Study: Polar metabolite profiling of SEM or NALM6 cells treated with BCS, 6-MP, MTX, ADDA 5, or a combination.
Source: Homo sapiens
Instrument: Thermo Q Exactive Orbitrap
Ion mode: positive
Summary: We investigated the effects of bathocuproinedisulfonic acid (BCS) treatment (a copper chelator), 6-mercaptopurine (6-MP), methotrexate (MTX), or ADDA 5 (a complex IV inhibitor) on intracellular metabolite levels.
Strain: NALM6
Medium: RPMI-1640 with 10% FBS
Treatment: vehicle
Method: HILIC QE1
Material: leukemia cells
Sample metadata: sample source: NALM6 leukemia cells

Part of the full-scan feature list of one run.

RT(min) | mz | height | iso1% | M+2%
8.38 | 113.034 | 1.0e5 | - | -
8.38 | 239.138 | 9.8e4 | - | -
8.38 | 172.024 | 8.3e4 | - | -
8.41 | 124.039 | 1.1e5 | - | -
8.44 | 124.096 | 1.8e5 | - | -
8.46 | 85.028 | 4.1e5 | - | -
8.46 | 203.114 | 1.7e5 | - | -
8.46 | 156.042 | 1.2e5 | - | -
8.46 | 232.092 | 8.7e4 | - | -
8.49 | 222.028 | 6.5e5 | - | -
8.49 | 184.005 | 5.4e5 | - | -
8.49 | 86.096 | 2.1e5 | - | -
8.49 | 184.052 | 1.6e5 | - | -
8.52 | 131.034 | 7.7e5 | - | -
8.52 | 136.064 | 6.6e5 | - | -
8.52 | 184.045 | 3.9e5 | - | -
8.52 | 172.060 | 3.6e5 | - | -
8.52 | 176.055 | 2.9e5 | - | -
8.52 | 351.032 | 2.6e5 | - | -
8.52 | 384.114 | 2.1e5 | - | -
8.52 | 302.098 | 2.1e5 | - | -
8.52 | 365.118 | 2.0e5 | - | -
8.52 | 140.010 | 1.8e5 | - | -
8.52 | 80.049 | 1.6e5 | - | -
8.52 | 395.161 | 1.5e5 | - | -
8.52 | 152.070 | 1.1e5 | - | -
8.52 | 113.042 | 9.9e4 | - | -
8.55 | 389.121 | 7.6e5 | - | -
8.55 | 322.076 | 7.4e5 | - | -
8.55 | 98.984 | 6.5e5 | - | -
8.55 | 148.012 | 5.7e5 | - | -
8.55 | 130.045 | 5.6e5 | - | -
8.55 | 85.028 | 4.4e5 | - | -
8.55 | 257.076 | 4.2e5 | - | -
8.55 | 132.054 | 3.7e5 | - | -
8.55 | 399.129 | 3.6e5 | - | -
8.55 | 166.026 | 2.4e5 | - | -
8.55 | 180.050 | 2.1e5 | - | -
8.55 | 264.047 | 1.5e5 | - | -
8.55 | 278.122 | 1.5e5 | - | -
